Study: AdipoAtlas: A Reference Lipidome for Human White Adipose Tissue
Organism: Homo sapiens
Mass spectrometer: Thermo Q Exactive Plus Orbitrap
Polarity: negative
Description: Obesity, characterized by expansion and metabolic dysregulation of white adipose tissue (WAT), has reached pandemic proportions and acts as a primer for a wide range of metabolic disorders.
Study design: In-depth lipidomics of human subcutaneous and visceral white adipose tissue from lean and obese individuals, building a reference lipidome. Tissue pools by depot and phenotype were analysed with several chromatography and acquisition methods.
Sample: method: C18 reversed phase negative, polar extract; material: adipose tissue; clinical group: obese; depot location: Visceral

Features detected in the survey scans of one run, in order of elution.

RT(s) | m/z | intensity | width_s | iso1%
1232 | 160.976 | 1.7e5 | 5 | -
1237 | 160.976 | 1.6e5 | 6 | -
1237 | 860.695 | 6.2e4 | 15 | 34
1237 | 1092.769 | 6.0e4 | 16 | 57
1237 | 1004.725 | 4.0e4 | 9 | 70
1238 | 676.625 | 1.3e6 | 10 | 45
1238 | 652.589 | 3.7e5 | 10 | 47
1238 | 666.596 | 1.7e5 | 10 | -
1238 | 642.560 | 1.0e5 | 10 | -
1238 | 693.614 | 6.5e4 | 7 | 47
1238 | 668.593 | 5.9e4 | 8 | 44
1240 | 668.576 | 3.4e5 | 10 | 52
1240 | 695.594 | 1.1e5 | 11 | 40
1240 | 116.928 | 9.3e4 | 258 | -
1240 | 744.555 | 6.2e4 | 10 | -
1240 | 746.591 | 4.5e4 | 7 | -
1240 | 654.595 | 4.3e4 | 11 | -
1242 | 256.955 | 7.6e4 | 289 | -
1243 | 172.958 | 1.0e5 | 9 | -
1246 | 216.937 | 4.6e4 | 31 | -
1246 | 711.559 | 4.6e4 | 11 | 63
1247 | 160.976 | 1.7e5 | 15 | -
1247 | 667.599 | 1.1e5 | 17 | -
1247 | 624.594 | 5.9e4 | 10 | 62
1247 | 174.952 | 3.7e4 | 15 | -
1248 | 640.581 | 2.5e5 | 9 | 46
1248 | 142.896 | 7.8e4 | 280 | -
1250 | 859.689 | 4.1e4 | 4 | -
1251 | 651.613 | 6.4e5 | 11 | 23
1251 | 668.604 | 3.8e4 | 9 | -
1251 | 1180.793 | 8.7e4 | 10 | -
1251 | 833.675 | 7.1e4 | 14 | -
1254 | 719.620 | 4.1e4 | 12 | -
1254 | 682.591 | 8.1e5 | 11 | -
1254 | 684.587 | 2.2e5 | 11 | 51
1254 | 760.607 | 8.4e4 | 11 | 46
1254 | 806.597 | 8.0e4 | 11 | 56
1254 | 1181.797 | 5.7e4 | 9 | -
1255 | 709.610 | 3.1e5 | 12 | 39
1255 | 136.862 | 2.5e5 | 255 | -
1255 | 842.673 | 1.0e5 | 12 | 66
1255 | 718.616 | 9.4e4 | 11 | -
1255 | 756.591 | 5.0e4 | 13 | -
1258 | 646.613 | 5.3e4 | 6 | -
1259 | 913.663 | 2.5e5 | 17 | 47
1259 | 718.635 | 5.7e4 | 10 | 58
1259 | 1117.625 | 4.3e4 | 12 | -
1259 | 1174.772 | 3.8e4 | 7 | 57
1259 | 1108.791 | 3.8e4 | 10 | -
1259 | 847.682 | 1.4e5 | 19 | 21
1259 | 982.653 | 6.0e4 | 16 | 43
1260 | 160.976 | 1.7e5 | 5 | -
1261 | 1106.785 | 1.2e5 | 11 | 75
1262 | 845.675 | 9.3e5 | 17 | 49
1262 | 981.650 | 1.2e5 | 19 | -
1262 | 1049.637 | 6.1e4 | 15 | 59
1262 | 1086.728 | 5.4e4 | 10 | -
1262 | 1048.763 | 4.1e4 | 12 | -
1263 | 239.060 | 3.9e4 | 12 | -
1265 | 160.976 | 1.6e5 | 4 | -
1265 | 1018.741 | 1.5e5 | 11 | 60
1266 | 780.581 | 4.4e4 | 9 | -
1267 | 657.579 | 1.9e5 | 11 | 16
1267 | 440.889 | 9.8e4 | 127 | -
1267 | 728.560 | 6.0e4 | 10 | -
1268 | 136.863 | 8.6e5 | 117 | -
1268 | 734.592 | 4.0e4 | 12 | -
1269 | 683.594 | 5.6e5 | 11 | 22
1269 | 656.575 | 5.2e5 | 11 | -
1269 | 706.635 | 1.9e5 | 9 | 50
1269 | 658.572 | 1.5e5 | 12 | 53
1269 | 760.607 | 8.8e4 | 11 | -
1269 | 718.616 | 7.6e4 | 12 | 61
1269 | 792.860 | 5.8e4 | 22 | -
1269 | 696.606 | 5.0e4 | 10 | -
1269 | 134.866 | 5.7e5 | 9 | -
1269 | 316.887 | 3.8e4 | 57 | -
1270 | 806.597 | 7.5e4 | 9 | -
1272 | 138.860 | 1.7e5 | 226 | -
1272 | 508.876 | 8.6e4 | 142 | -
1273 | 160.976 | 1.8e5 | 13 | -
1273 | 657.889 | 3.8e4 | 7 | -
1275 | 424.911 | 5.0e4 | 141 | -
1275 | 520.849 | 3.8e4 | 23 | -
1275 | 310.931 | 6.1e5 | 52 | -
1275 | 232.764 | 3.9e4 | 26 | -
1277 | 136.863 | 8.6e5 | 140 | -
1277 | 216.937 | 5.4e4 | 26 | -
1278 | 384.875 | 4.1e4 | 33 | -
1279 | 885.707 | 7.0e4 | 18 | 55
1280 | 664.625 | 3.9e5 | 10 | 47
1280 | 654.596 | 8.3e4 | 9 | 44
1280 | 846.659 | 6.2e4 | 10 | 54
1282 | 856.688 | 2.2e5 | 10 | 57
1284 | 924.676 | 4.5e4 | 11 | -
1286 | 160.976 | 1.8e5 | 10 | -
1286 | 1064.656 | 6.8e4 | 19 | -
1287 | 849.662 | 4.5e4 | 18 | -
1289 | 668.621 | 4.1e4 | 9 | -
1289 | 995.666 | 2.0e5 | 20 | 52
